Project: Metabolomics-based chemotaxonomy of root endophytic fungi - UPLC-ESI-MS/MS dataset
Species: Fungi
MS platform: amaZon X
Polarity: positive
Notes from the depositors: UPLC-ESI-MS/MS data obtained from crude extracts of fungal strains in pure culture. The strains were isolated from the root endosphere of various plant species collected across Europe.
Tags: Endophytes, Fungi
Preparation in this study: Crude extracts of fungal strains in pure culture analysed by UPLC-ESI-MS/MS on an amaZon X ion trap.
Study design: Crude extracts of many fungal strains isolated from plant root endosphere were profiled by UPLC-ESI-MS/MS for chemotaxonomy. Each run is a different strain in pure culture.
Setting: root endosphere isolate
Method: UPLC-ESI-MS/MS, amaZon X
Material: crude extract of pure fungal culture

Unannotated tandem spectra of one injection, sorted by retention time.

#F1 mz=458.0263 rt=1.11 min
strong (>30%): 384.0827 385.0865 440.0746 441.0754
medium (5-30%): 304.0240 310.0893 330.0564 331.0611 364.0390 366.0622 367.0898 382.0950 383.1100 423.1074 438.0956 439.0840
weak (<5%): 256.0044 257.0297 273.9283 275.0086 301.9670 305.0924 311.0742 313.0486 327.9740 348.0363 365.0793 368.0780 376.0120 393.1125 394.0715 404.0681 413.0062 420.0213 421.0761 422.0764

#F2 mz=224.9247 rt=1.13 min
strong (>30%): 151.1598 163.1281 165.0459 182.1928 188.0532 204.9901 207.9592 208.1836
medium (5-30%): 133.9905 205.8964 221.0530

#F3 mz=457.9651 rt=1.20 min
strong (>30%): 384.0739 438.0762 439.1143 440.1095 441.0959
medium (5-30%): 304.0183 330.0480 364.0523 365.0377 366.0571 367.0866 382.0476 383.0798 385.0878 404.1077 421.1051 422.0601 423.0567
weak (<5%): 239.0090 255.9954 256.9937 274.0438 310.0546 328.0311 331.0663 345.9534 348.1401 349.1030 376.1036 383.3606 384.7215 393.0571 402.1396 420.0864 440.6982 442.0110

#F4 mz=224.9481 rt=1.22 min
strong (>30%): 113.0483 135.0220 151.0867 164.9932 175.8027 180.9282 191.9585 205.1047 206.0788 207.0572
medium (5-30%): 138.1154 159.0641 185.0218 187.1154 197.0017 209.2096 211.9908 212.9909

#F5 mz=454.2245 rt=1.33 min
strong (>30%): 364.0359 382.0421 436.0637 437.0913 438.0457
medium (5-30%): 223.0700 225.0999 235.9850 238.0837 253.0752 253.9869 256.0201 302.0879 310.0570 326.0564 328.0589 330.0136 362.0245 363.0907 365.0602 366.0669 376.0960 380.0533 381.1532 383.0710 384.0513 389.0310 390.0780 391.0966 402.0695 417.0682 418.1172 419.0872 420.0570 434.0589 435.0724

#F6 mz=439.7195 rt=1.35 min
strong (>30%): 420.0711 422.0720 423.0547
medium (5-30%): 209.0167 225.1111 237.0754 238.0763 256.0162 282.0010 300.0432 309.9416 311.9829 313.0184 329.9989 346.1329 347.0289 348.0855 350.0942 358.1062 361.0250 364.0164 366.0627 367.1254 375.0818 375.2602 376.1094 377.9948 378.1520 379.0808 396.0574 397.1152 402.0435 403.1628 404.0387 410.0632 421.0593

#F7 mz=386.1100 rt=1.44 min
strong (>30%): 149.1247 312.0667 343.0970 366.0949 367.0691 368.0555 369.0764
medium (5-30%): 240.0159 245.0155 256.0535 256.9070 257.9850 259.0027 274.0350 274.7429 276.0512 292.0765 293.0107 294.1035 295.0881 296.1008 308.0878 309.9891 311.0428 313.1096 320.0708 324.0475 325.0445 332.0253 338.0969 342.0617 347.9902 350.0081 350.9688 355.1125 384.1156

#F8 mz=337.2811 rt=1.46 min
strong (>30%): 189.0481 205.0754 249.0471 267.0624
medium (5-30%): 143.0502 206.0619 221.0604 231.0362 319.1596
weak (<5%): 115.0867 149.1696 177.2056 179.1123 190.0929 193.0615 203.0784 207.0364 222.1031 225.0529 228.0032 232.1104 246.0217 267.9779 278.9926 279.8657 316.0518 317.9380 319.9517

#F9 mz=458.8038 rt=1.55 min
strong (>30%): 384.0635 423.0958 439.1049 440.0890 441.1007
medium (5-30%): 257.0113 330.0068 331.0445 365.0674 366.0666 367.0723 383.0469 385.0877 397.1344 404.0948 405.1013 421.0687 422.0808 424.0567 442.0842
weak (<5%): 238.0370 274.0432 300.0974 304.0255 313.0396 338.1081 349.0704 362.0987 379.0857 386.0836 387.0263 394.0793 398.1143 403.0918 411.9539 425.0060

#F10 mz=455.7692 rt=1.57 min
strong (>30%): 364.0388 382.0234 438.0651 439.0752
medium (5-30%): 225.0288 235.9444 238.0034 253.0356 274.0062 326.0182 328.0508 330.0024 362.0262 363.0413 365.0311 367.0669 383.0947 384.0660 385.0776 391.0800 402.0160 403.0132 418.0894 420.0642 421.0535 436.0465 437.0834
weak (<5%): 226.0239 254.9644 256.9855 292.0217 302.1432 327.0268 330.9743 379.9471 393.9117

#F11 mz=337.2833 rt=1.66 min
strong (>30%): 189.0146 205.0508 267.0537
medium (5-30%): 143.0811 190.0166 206.0608 221.0819 231.0794 249.0527 268.0575
weak (<5%): 115.1383 144.1200 149.0995 193.0464 194.1579 203.1152 232.1138 234.1400 239.9611 250.0653 264.9745 291.1408 292.0790 299.9819 309.9708 312.8972 316.9594 319.1986 321.3335 334.8656

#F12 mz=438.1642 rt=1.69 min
strong (>30%): 375.1150 375.9827 393.4549 394.0141 405.0192 420.0258 421.0458
medium (5-30%): 223.0076 235.9815 237.0330 239.0079 239.9703 256.0211 256.9840 293.0452 301.0734 310.0929 311.0188 312.0152 328.0122 331.0774 347.0425 363.0657 364.0822 365.1283 366.0711 374.1222 376.9867 378.0682 391.9873 392.9497 395.0586 400.9769 403.0927 406.0166 419.0442

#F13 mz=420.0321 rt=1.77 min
strong (>30%): 340.0198 366.0435 383.0567
medium (5-30%): 235.9634 237.0212 254.0094 254.9831 338.0839 341.0540 364.0429 367.0406 384.0433 384.9694 401.0284 402.0630
weak (<5%): 219.9700 237.9762 255.9423 274.7955 282.9966 300.9310 311.0028 318.9561 365.1010 373.9846 375.1873 375.9703 382.0023 384.4601 384.6730 385.4025 385.7981 386.3085 392.1841 402.3725 402.9682

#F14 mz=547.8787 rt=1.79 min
strong (>30%): 368.0500 503.0990 503.9442
medium (5-30%): 332.0457 348.0542 366.1052 367.0342 367.3360 369.0522 502.0239 502.6887 503.4303
weak (<5%): 220.1958 322.1251 349.0853 350.0325 350.4142 351.0252 351.2328 352.6909 353.2564 353.9142 360.3042 363.9902 373.9344 374.9886 382.8697 455.5410 485.0315 500.8543 501.1550 501.5326 504.5070 528.8942 529.9998 531.0211

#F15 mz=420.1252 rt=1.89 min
strong (>30%): 340.0371 366.0445 383.0327
medium (5-30%): 237.0587 238.0667 254.0001 341.0318 367.0487 377.0388 384.0765 385.0760 400.9927 402.0337 403.0565
weak (<5%): 213.0093 235.9693 240.0825 254.9440 255.9960 256.9658 288.0209 293.0540 319.0300 330.0386 339.0789 356.0192 357.0029 358.0231 360.0650 364.1019 375.0373 376.0664 384.6798 392.0606 401.7506 404.8317

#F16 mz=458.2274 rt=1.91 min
strong (>30%): 422.1176 440.0827
medium (5-30%): 366.0546 384.0710 385.1113 404.0854 423.1207 441.0728
weak (<5%): 257.0391 275.0602 282.0415 300.0287 301.0667 328.0727 330.0767 331.0973 348.1307 349.1382 362.1364 367.1428 368.0943 376.1769 378.0851 382.0449 396.1132 397.0892 405.0961 414.0332 420.1274 421.1175 422.7174 423.7718 424.0878 438.1685 439.1369 442.0871

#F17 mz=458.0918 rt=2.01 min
strong (>30%): 438.1229 440.0876 441.0653
medium (5-30%): 382.0682 384.1159 402.0273 404.0942 422.1159 423.1207 439.1049
weak (<5%): 256.9881 274.0265 275.0231 285.0614 300.0899 330.0449 337.0320 350.1071 362.1657 364.0455 365.0630 366.1060 367.0847 383.0562 385.0826 405.1014 413.0871 420.0991 421.1143 422.6722 423.9164 439.5280 442.3128

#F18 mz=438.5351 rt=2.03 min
strong (>30%): 376.0235 393.9779 420.0489 421.0608 422.0567
medium (5-30%): 236.0123 237.0152 240.0582 257.0464 258.7997 311.9885 330.0702 346.9947 348.1200 363.0692 366.0606 374.8855 375.1529 376.7880 377.0145 392.0375 393.0976 394.4575 394.9032 395.9892 401.0222 402.0725 403.0884 404.0702 419.0659
weak (<5%): 238.0550 239.0203 255.9844 332.1207 379.0497 392.6854

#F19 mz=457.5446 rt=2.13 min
strong (>30%): 438.0865 439.0673 440.0858
medium (5-30%): 364.0796 382.0325 402.0548 420.0682 421.0863 422.0918 423.1026 441.0720
weak (<5%): 185.1665 256.0385 257.0643 275.0427 302.0716 311.0649 311.9855 328.0091 329.0570 330.1681 337.0493 346.0707 349.0867 356.1062 356.9212 365.1303 366.0685 367.0575 378.1081 383.0382 384.0454 385.0019 385.2481 402.9987 404.0869

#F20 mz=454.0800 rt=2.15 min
strong (>30%): 236.0304 326.0500 362.0154 436.0485 437.0521 438.0211
medium (5-30%): 236.9885 238.0168 254.0043 310.0294 327.0728 328.0581 329.0007 344.0017 359.9985 363.0306 364.0223 382.0224 402.0438 418.0309 419.0941 420.0380 434.0386 435.0772
weak (<5%): 253.0261 255.0679 255.9862 302.1017 310.9995 330.0946 336.9736 345.0031 354.0011 380.0855 381.0587 422.1697

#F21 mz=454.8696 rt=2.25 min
strong (>30%): 362.0340 436.0688 437.0364 438.0552
medium (5-30%): 236.0048 237.0083 238.0416 254.0089 255.0522 302.0953 326.0204 327.0097 328.0491 344.0544 363.0267 364.0157 382.1043 417.9981 419.0484 420.0261 435.1004
weak (<5%): 202.0060 256.0031 272.0087 311.0183 313.9818 314.9983 329.1139 330.0963 355.9659 361.1059 366.0826 374.1306 380.1312 390.0615 402.0841

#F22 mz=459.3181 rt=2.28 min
strong (>30%): 384.0717 440.0938 441.0739
medium (5-30%): 304.0503 366.0711 367.1107 385.0568 396.0939 422.0989 423.1131 442.0797
weak (<5%): 257.0392 258.0383 274.0114 310.0568 322.0173 330.0339 331.0803 332.0522 333.0503 338.1110 350.1439 360.0632 365.1553 368.0712 379.9940 383.0345 385.9902 395.0607 397.0287 398.0636 399.0538 404.0933 424.0815 439.1330 440.6826

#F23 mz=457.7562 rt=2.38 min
strong (>30%): 384.0744
medium (5-30%): 304.0733 310.1087 330.0072 348.0422 364.0595 366.0626 367.0428 382.1055 385.0822 440.0616 441.0830
weak (<5%): 240.0508 256.0258 256.9955 258.9667 274.0617 275.0309 285.8625 289.9908 302.0333 304.9904 305.1584 311.0383 313.0737 331.0317 365.0151 376.0913 378.1325 383.0720 404.0782 421.8046 422.1473 423.0948 438.0603 439.0620

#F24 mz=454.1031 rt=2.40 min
strong (>30%): 302.0434 364.0508 371.0100 380.0668 382.0574 436.0736 437.0792 438.0566
medium (5-30%): 235.9767 238.0237 254.0388 255.9818 308.0439 316.9846 322.0994 326.0799 327.0627 328.0459 346.0314 351.0538 352.0518 353.0106 362.0813 363.0889 378.0478 381.0841 383.0576 389.1376 390.1187 391.1061 392.0633 411.1436 419.0696 420.0516 434.1781 435.0697

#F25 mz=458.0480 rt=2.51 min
strong (>30%): 384.0871
medium (5-30%): 304.0924 310.0643 330.0358 366.0401 367.0486 382.0982 385.0613 440.0888 441.0937
weak (<5%): 256.0573 257.0688 274.0075 305.0173 311.0662 313.0764 327.9923 331.0211 348.1133 358.0858 364.0802 376.1215 378.0936 383.1527 385.9778 422.1745 423.0746 438.0959 439.1106 442.0670

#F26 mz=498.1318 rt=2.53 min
strong (>30%): 454.0540 455.0439
medium (5-30%): 371.0130 413.9807 414.9920 424.0160 436.0449 453.0815 459.0920 461.0836
weak (<5%): 273.9864 295.1148 296.9724 327.0766 336.0286 356.0404 365.9567 366.9782 370.0110 375.1686 380.0004 384.9930 387.0738 389.1349 398.0772 407.8372 409.9969 418.0560 418.9692 437.0106 452.1410 455.6508 455.9487 460.1435 462.0533 463.1515

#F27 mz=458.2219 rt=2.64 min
strong (>30%): 384.0780 440.0799 441.0592
medium (5-30%): 255.9989 304.0272 304.9933 310.0163 330.0249 331.0737 365.0704 366.0576 367.0311 383.0972 383.6921 385.0948 386.0576 394.0479 395.0766 404.0873 423.1213 439.1158
weak (<5%): 239.8107 257.0068 311.0854 312.1143 312.9449 328.1039 348.0901 377.1084 411.0072 412.0869 413.1191 420.9461 422.1135 442.0461 443.0451

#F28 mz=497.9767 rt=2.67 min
strong (>30%): 371.0030 434.1007 436.0825 454.0821 455.0605 459.0816 461.0675 478.9561 480.0853 481.1443
medium (5-30%): 275.8972 315.8660 367.0167 386.0089 389.0631 408.0092 409.0789 410.0059 414.9945 421.1486 423.1174 423.5213 424.0201 430.9926 434.9816 437.0880 439.2781 449.9464 450.2448 452.4940 453.0732 462.7932 463.0940 475.4247 482.1284 482.4952

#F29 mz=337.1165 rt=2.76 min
strong (>30%): 189.0591 205.0952 249.0720 267.0376
medium (5-30%): 143.0825 190.0498 203.0747 206.0677 221.1014 222.1674 231.0398 232.0339 267.9956 290.0859
weak (<5%): 115.1270 144.1090 193.0797 231.1858 235.9436 249.9634 256.0916 257.1164 260.0628 266.2598 269.9599 275.1289 290.2400 291.1719 301.0005 308.2209 315.2485 317.8378 318.9298 319.1659 320.0631 331.1007

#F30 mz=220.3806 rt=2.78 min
strong (>30%): 161.0796 202.0773
medium (5-30%): 131.9593 137.0844 143.0208 158.0220 159.0842 160.0220 162.9909 175.0953 178.9274 193.2092 201.0403 203.1136 210.9917
weak (<5%): 109.1136 145.0848 146.0533 147.9913 149.1140 161.9030 162.0905 172.9586 177.1132 178.1078 179.1595 190.0475 190.9941 202.7715
